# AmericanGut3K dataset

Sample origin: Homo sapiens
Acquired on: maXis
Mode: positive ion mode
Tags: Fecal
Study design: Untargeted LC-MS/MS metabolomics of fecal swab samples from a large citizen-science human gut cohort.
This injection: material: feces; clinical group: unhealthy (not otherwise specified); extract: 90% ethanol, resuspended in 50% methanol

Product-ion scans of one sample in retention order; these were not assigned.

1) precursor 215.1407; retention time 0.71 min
over 60%: [116.0688]
25 to 60%: [117.0706 128.9463 141.1046 182.9973 186.0349]
5 to 25%: [128.0817 138.1031 142.9686 144.9763 149.9374 158.9223 160.0383 176.9382 183.0889 196.8950 198.0731 199.0116]

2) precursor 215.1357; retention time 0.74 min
over 60%: [116.0703]
25 to 60%: [215.1374]
5 to 25%: [86.0925 117.0992 118.9788 128.9498 159.9664 165.9290 171.1529 173.0190 173.0809 175.1239 177.0399 188.1156 194.0937]

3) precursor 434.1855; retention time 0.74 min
over 60%: [434.1919]
5 to 25%: [112.1083 128.9453 166.0803 179.0092 201.0448 201.0697 205.0920 210.1504 211.0640 217.1805 225.1767 272.1414 305.1260 323.1552 323.9660 324.1430 338.9885 345.1664 360.7992 365.3364 369.1323 374.4300 391.1610 392.1773 394.0555 406.1902 413.0338]

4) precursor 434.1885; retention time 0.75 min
over 60%: [434.1918]
5 to 25%: [84.0787 127.0835 157.1299 194.9466 201.0691 225.0745 240.1663 257.1990 266.1705 267.0930 274.1531 285.2064 318.8382 324.1635 326.2246 329.9238 373.9633 389.1609 391.0830 392.1856 398.1038 409.1992 417.1887]
up to 5%: [154.0518 198.1570 409.2396 416.2099]

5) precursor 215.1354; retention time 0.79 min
over 60%: [116.0696]
5 to 25%: [113.9858 131.9308 138.0152 143.0567 160.9109 174.9516 203.0267]

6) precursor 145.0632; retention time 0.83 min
over 60%: [145.0647]
5 to 25%: [84.9595 97.9896 100.1124 115.0507 117.0684 118.9672 126.0352 127.0509 128.0569 130.0992]

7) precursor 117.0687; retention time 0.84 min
over 60%: [117.0682]
25 to 60%: [115.0532]

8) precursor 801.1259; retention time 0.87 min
over 60%: [180.1010]
25 to 60%: [145.0641]
5 to 25%: [117.0684 162.0899 163.0728 622.0204]
up to 5%: [115.0599 132.9855 155.0589 180.0684 225.0398 289.9496 351.9628 428.9767 443.1816 464.0621 467.4832 490.0766 518.7506 553.1732 588.9958 617.9200 651.9706 658.0063 687.1347 687.5745 690.9131 704.0598]

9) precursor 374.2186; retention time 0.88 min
over 60%: [180.1011]
5 to 25%: [117.0703 118.0698 145.0656 146.0647 162.0853 163.0740 177.9464]
up to 5%: [131.0833 143.0649 145.0454 177.1112 181.1032 182.1006 183.1164 197.1187 213.0885 225.0837 242.1452 257.9839 258.1062 288.2081 311.0461 312.1559 321.9164 330.9381 335.8242 356.0816]

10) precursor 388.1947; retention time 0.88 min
over 60%: [180.1018]
25 to 60%: [117.0700 162.0906]
5 to 25%: [145.0637 163.0785 163.0943 181.1067 283.0599]
up to 5%: [118.0695 129.0631 131.0852 136.0370 146.0632 164.0721 173.0913 201.0791 201.9957 230.9093 231.0979 243.1343 247.0722 264.9858 287.0030 338.3810 346.0982 373.0933 378.0298 386.1884]

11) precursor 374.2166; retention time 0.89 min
over 60%: [180.1018]
5 to 25%: [117.0693 145.0658 163.0757 181.1043]
up to 5%: [109.0978 115.0528 130.9079 147.0702 155.0643 162.0897 167.0008 173.0565 181.0676 207.9448 214.1572 224.9970 227.1991 229.0497 258.1012 283.1618 302.1735 321.2094 332.2170 339.0042 344.4185 347.0226 371.9925]

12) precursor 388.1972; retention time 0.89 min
over 60%: [180.0999]
5 to 25%: [115.0514 117.0680 145.0630 146.0739 162.0901 163.0727 181.1024 377.0248]
up to 5%: [91.0506 120.0844 123.0771 126.0544 144.0753 166.9887 172.9408 192.8917 203.1331 214.1578 218.0294 232.8442 244.9057 249.0990 277.1056 278.8664 297.9932 343.1213 346.9965]

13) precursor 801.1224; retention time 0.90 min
over 60%: [180.1013]
5 to 25%: [117.0676 145.0643 163.0757 181.1053 622.0335 623.0259]
up to 5%: [118.0712 154.9358 155.0612 159.0795 162.0878 181.0706 205.9596 272.8179 293.9290 309.9573 393.9637 396.1170 396.4386 506.0793 542.0431 637.3782 682.0117 683.8430 684.1055 712.0535 796.1539]

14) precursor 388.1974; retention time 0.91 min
over 60%: [180.1024]
25 to 60%: [145.0629]
5 to 25%: [117.0692 162.0897 163.0744]
up to 5%: [115.0525 116.0566 118.0747 140.0634 157.0943 162.9037 163.0406 164.0794 171.1128 181.1085 192.0171 206.8263 217.0802 247.1252 268.1296 276.0760 294.0935 327.2082 343.8063 371.1409 388.1942]

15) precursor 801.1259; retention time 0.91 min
over 60%: [180.1002]
5 to 25%: [117.0688 145.0660 162.0913 163.0735 181.1033 622.0349]
up to 5%: [96.9942 118.0719 155.0550 159.1728 164.0452 164.0928 180.0570 227.9913 229.9177 276.0700 351.9537 357.1597 364.8987 455.9962 470.9193 475.9300 477.9887 487.4451 547.0573 602.0390 633.0316]

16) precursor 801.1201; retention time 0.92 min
over 60%: [180.1000]
5 to 25%: [117.0677 145.0641 162.0899 181.1042 622.0294]
up to 5%: [115.0566 163.0495 163.0750 164.0801 182.0981 441.1095 455.1386 471.8466 475.9888 540.0028 623.0320]

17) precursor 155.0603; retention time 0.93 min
over 60%: [155.0587]
5 to 25%: [97.9898 123.1452 145.0627]
up to 5%: [103.0523 113.9633 131.9780 135.0096]

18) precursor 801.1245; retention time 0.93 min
over 60%: [180.1007]
5 to 25%: [117.0704 145.0653 162.0885 163.0746 181.1048 622.0228]
up to 5%: [115.0525 121.0656 155.0609 182.1068 202.0652 312.8667 623.0328]

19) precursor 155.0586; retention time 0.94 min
over 60%: [155.0603]
5 to 25%: [90.9491 113.9567 127.0553 145.0673 149.9842]
up to 5%: [119.9432]

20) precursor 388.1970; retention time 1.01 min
over 60%: [180.1009]
5 to 25%: [117.0687 145.0629 162.0909 163.0741 181.1058]
up to 5%: [75.9543 116.0630 122.0784 145.0390 146.0608 155.0596 162.0389 164.0803 176.0009 180.1330 182.1069 201.9329 224.0592 283.1089 327.9387 329.0201 336.9144 369.1079 370.3564]

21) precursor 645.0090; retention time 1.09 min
over 60%: [174.0948 258.1022 327.7735 355.8586 374.2368 380.9900 446.8448 471.0455 523.0162 550.4819 551.0670 565.5553 591.8384 630.8857]
25 to 60%: [146.0641 268.8778 327.0834 342.0617 353.0287 356.8364 358.0682 390.7526 474.4196 497.8851 524.0346 571.8952 616.8940]

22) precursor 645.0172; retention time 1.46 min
over 60%: [645.0103]
5 to 25%: [175.0123 251.0244 286.9129 294.9024 339.2254 365.1168 371.0640 390.7767 393.0745 409.0602 428.9553 436.8991 446.9927 467.9714 479.9883 516.8826 559.9788 588.6843 602.0157 603.1951]

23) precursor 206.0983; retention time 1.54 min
over 60%: [188.0710]
25 to 60%: [146.0585]
5 to 25%: [118.0626 130.0673 132.0778 142.0614 143.0718 144.0770 159.0869 189.0771]
up to 5%: [115.0516 117.0516 133.0885 150.8555 160.0749 163.0684 170.0570 181.9514 188.0050 204.1179 206.0972]

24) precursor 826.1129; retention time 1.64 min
over 60%: [622.0321]
25 to 60%: [188.0719 205.0957]
5 to 25%: [133.0819 144.0681 188.0481 206.1124 206.9726 209.8875 266.9147 289.0797 307.9458 333.9477 394.9611 413.4833 440.3273 454.0393 475.9818 485.1771 622.9798 629.9653 633.5130 646.0103 659.0618 697.3054 701.8325]
up to 5%: [415.9718 780.9598]

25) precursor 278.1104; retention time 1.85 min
over 60%: [276.1118]
25 to 60%: [236.9407 278.1066]
5 to 25%: [82.0648 103.0366 152.9835 154.0611 154.9154 155.0905 180.9481 181.1207 183.9118 212.9524 218.1044 231.0956 232.9780 233.1685 246.0101 250.1028 251.0657 252.8923 259.1217 260.1162 262.9250 276.1851]

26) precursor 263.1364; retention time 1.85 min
over 60%: [261.1306]
5 to 25%: [221.9078 244.9413 261.0712 263.1340]
up to 5%: [86.0934 89.0603 123.1134 170.9783 177.0553 177.1029 200.0453 205.0578 239.9761 255.0283]

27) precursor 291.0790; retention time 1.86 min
over 60%: [289.0866 291.0802]
5 to 25%: [84.0799 177.0446 189.0927 220.9355 261.0450 273.0876 289.1772]
up to 5%: [132.1002 133.9673 189.1224 200.0674 202.9995 205.0119 206.0158 209.0979 221.0139 221.0823 222.0160 231.0197 235.1064 240.0129 251.0396 265.1017 274.0549 279.9229]

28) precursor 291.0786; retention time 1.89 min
over 60%: [289.0897 291.0814]
5 to 25%: [231.0869]
up to 5%: [106.0301 136.0718 138.9873 151.0959 177.0460 178.0447 179.1161 182.0809 189.0408 203.0589 207.0285 208.1391 220.0301 223.0335 224.2315 226.9641 230.8857 234.0897 239.0241 244.1623 266.0956 280.9180 288.9041 289.0195]

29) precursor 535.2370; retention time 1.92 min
over 60%: [297.0898]
5 to 25%: [191.0831 228.0824 235.0628 244.0273 254.9089 260.0973 261.1389 262.1379 267.1074 295.1176 298.0912 302.1113 305.0529 305.0801 324.0450 328.9229 375.1611 397.0630 411.0324 414.4267 430.7412 442.1996 481.8917 494.0561 521.1382 524.0205 533.2605]

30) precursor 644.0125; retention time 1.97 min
over 60%: [644.0062]
5 to 25%: [132.0982 200.1188 213.1294 323.0526 373.1824 394.7780 405.8391 412.1759 419.9677 424.3291 450.5208 463.0306 496.4607 522.1587 522.7814 525.5812 539.0190 543.0991 550.8116 567.6880 571.7046 582.0291 603.0126 610.1444 641.0154 641.5156]

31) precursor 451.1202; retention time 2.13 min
over 60%: [451.1228]
5 to 25%: [86.0579 103.0365 147.1123 183.0389 187.1030 194.0137 212.0941 225.1013 242.0642 250.9418 252.1069 280.8750 295.1110 325.9560 331.1708 331.2074 332.1635 339.9210 349.9892 360.1960 371.1548 382.0357 388.0751 409.0886 427.6768 430.0025 432.1313]

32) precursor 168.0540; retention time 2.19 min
over 60%: [168.0535]
5 to 25%: [139.0508 147.0397]
up to 5%: [84.9569 107.0847 122.0397 125.0582 125.9820 126.0415 130.9979 133.9359 134.9838 135.0504 143.9622 145.0183 145.0443 148.0579 154.0547 155.0451 158.9708 158.9981]

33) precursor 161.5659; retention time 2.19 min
over 60%: [139.0509]
25 to 60%: [126.0418]
5 to 25%: [81.8732 82.0150 100.9882 104.0298 109.0311 113.0317 117.0389 122.0411 139.0850 145.0173 148.0560]
up to 5%: [118.9989 123.0411 137.0094 139.1472 139.1791 144.9935 151.0256]

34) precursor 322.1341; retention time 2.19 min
over 60%: [320.1384]
5 to 25%: [262.1381]
up to 5%: [86.0979 129.0878 141.1018 149.0412 156.0592 159.0374 159.0854 163.0267 188.0818 203.0586 219.0033 228.1482 235.0688 239.0704 263.1385 277.1111 287.0725 303.8147 313.1219 316.0317 319.1333 319.2214]

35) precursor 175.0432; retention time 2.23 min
over 60%: [175.0435]
25 to 60%: [146.0395 155.0431]
5 to 25%: [89.0105 91.0540 126.0483 133.0137 133.0268 133.9258 161.0474]
up to 5%: [128.1053 152.9412]

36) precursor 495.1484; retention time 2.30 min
over 60%: [495.1464]
5 to 25%: [375.2013]
up to 5%: [101.0597 136.0725 156.0249 171.1080 179.0393 193.0609 195.0728 200.0764 212.0263 249.8537 259.1132 265.1035 277.0769 316.9359 321.0590 337.0793 361.1186 365.1359 389.0827 415.1964 416.2013 460.0884 471.1891 489.0642 493.1362 493.1586]

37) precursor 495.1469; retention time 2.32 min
over 60%: [495.1505]
5 to 25%: [375.2029 493.2390]
up to 5%: [90.9745 129.1010 145.0661 147.1134 151.0300 210.0528 217.1219 219.1147 241.7378 247.9818 287.1445 301.6875 327.1414 371.2297 377.2122 383.1071 411.0761 417.1384 417.1996 441.0474 449.1893 466.1936 479.0800 483.2248 493.1646]

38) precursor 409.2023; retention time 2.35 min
over 60%: [365.1456]
25 to 60%: [277.0902 409.2015]
5 to 25%: [81.0302 136.0735 145.0134 167.0242 187.0412 189.0473 203.1015 217.0796 224.0699 233.0683 247.1090 251.0796 259.0826 307.1017 314.9590 321.1266 335.0802 349.1243 349.1825 354.1823 358.0902 363.1486 365.0829 366.9682 407.1932]

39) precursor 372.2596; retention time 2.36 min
over 60%: [327.2031]
25 to 60%: [372.2600]
5 to 25%: [89.0607 107.0838 112.0725 133.0849 135.0996 142.9617 145.0909 147.0782 159.0092 177.1054 204.0635 215.1372 233.0735 236.0578 239.0722 239.0981 239.1467 261.0691 274.1845 281.0910 288.0966 307.1437 328.1830 328.2020 349.7800 361.6676]

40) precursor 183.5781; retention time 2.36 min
over 60%: [139.0518 161.0649]
25 to 60%: [163.0268]
5 to 25%: [97.9662 100.9919 114.9612 126.0428 141.9583 145.0187 148.0568 159.9702]
up to 5%: [113.9619 117.0359 142.9609 152.0596 161.0108 165.0212 170.0723 181.0381]

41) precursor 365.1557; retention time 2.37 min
over 60%: [363.1621]
5 to 25%: [305.1572 365.1570]
up to 5%: [306.1588]

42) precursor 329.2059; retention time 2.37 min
over 60%: [89.0584 133.0848 327.2010]
25 to 60%: [177.1111]
5 to 25%: [90.0613 134.0879 221.1366 239.1475 283.1741]
up to 5%: [87.0428 91.0623 91.0734 107.0686 151.0395 178.1145 180.1022 195.1225 222.1389 240.1546 284.1746 309.1914 329.2052]

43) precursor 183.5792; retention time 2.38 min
over 60%: [161.0645]
25 to 60%: [139.0508]
5 to 25%: [113.0339 113.9626 126.0421 135.0521 141.9562 145.0143 148.0564 159.9694 163.0238 163.0603]
up to 5%: [98.9705 100.9405 100.9911 118.9996 124.9873 128.0214 130.9987 131.9703 137.0779 141.9316 143.0008 149.0160 157.0142 160.9996 174.0719 177.0213]

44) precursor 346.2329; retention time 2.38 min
over 60%: [327.2006]
25 to 60%: [89.0584 133.0849 328.2048]
5 to 25%: [177.1120 183.0766 283.1756 344.2268]
up to 5%: [90.0613 131.0692 134.0884 178.1153 195.1253 221.1373 239.1484 329.2045]

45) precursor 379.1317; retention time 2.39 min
over 60%: [377.1405 379.1323]
5 to 25%: [319.1356]
up to 5%: [145.0149 180.0424 189.0412 201.0940 207.0543 212.9136 221.0758 233.0685 247.0849 251.0741 261.1274 273.7830 277.0954 278.0960 293.0622 320.1407 323.2774 331.1273 337.0970 343.9404 361.1207 363.3800 377.0576]

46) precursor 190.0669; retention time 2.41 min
over 60%: [190.0668]
25 to 60%: [161.0642]
5 to 25%: [139.0509 144.0436]
up to 5%: [80.9449 82.0149 104.0290 116.9382 116.9608 117.0374 126.0382 127.0050 129.9554 135.0284 135.0505 138.9760 145.0175 146.0593 148.0568 149.9556 152.0594 159.0247 159.0516 163.0273 165.9444 167.9604 168.0541 177.0624]

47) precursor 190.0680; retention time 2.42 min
over 60%: [190.0660]
25 to 60%: [144.0428 161.0643]
5 to 25%: [91.0196 102.9500 117.0331 139.0532 145.0475 146.0339 146.0604 148.0561 153.0207 165.9845 167.9683]
up to 5%: [149.0838 170.9102 187.0826]

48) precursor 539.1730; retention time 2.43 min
over 60%: [539.1771]
5 to 25%: [301.1228 419.2230 420.2267]
up to 5%: [105.0682 143.1123 149.0795 150.9607 221.0952 226.0954 240.1071 265.1017 265.1215 270.0958 291.0458 292.0398 315.1341 345.1154 364.0003 375.2002 427.1911 437.2219 459.2148 463.5663 532.3611 536.1879 537.2056 537.2322]

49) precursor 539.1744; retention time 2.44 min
over 60%: [539.1753]
5 to 25%: [419.2225]
up to 5%: [108.0919 158.0935 195.0630 223.1043 249.1059 256.0470 276.1573 283.1097 288.1421 290.1300 304.1596 331.1709 331.2142 353.1225 366.8823 375.1526 376.1332 398.0037 420.2406 437.2550 439.2480 459.2129 519.8925 523.2554 526.2744 536.2536]

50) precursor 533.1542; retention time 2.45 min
over 60%: [437.2349]
25 to 60%: [438.2360 533.1558]
5 to 25%: [189.0500 233.0860 286.1132 409.1757 453.1949 489.2455 531.1976 531.3094]
up to 5%: [101.0597 163.0266 211.1709 233.0716 277.0986 277.1776 287.0863 287.1112 295.1126 303.1124 328.1883 349.1826 437.1827 451.2053 509.4432 512.3478 519.1468]

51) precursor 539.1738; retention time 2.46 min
over 60%: [539.1736]
5 to 25%: [419.2211]
up to 5%: [141.0551 195.0686 213.1197 259.0973 263.1459 275.1073 282.8984 283.1098 285.1239 287.1492 331.1631 393.1051 399.6980 419.1689 420.2389 421.1686 424.8983 431.1231 434.1122 440.2407 491.6761 517.1757 523.2662 531.1614 536.2300 537.1776]
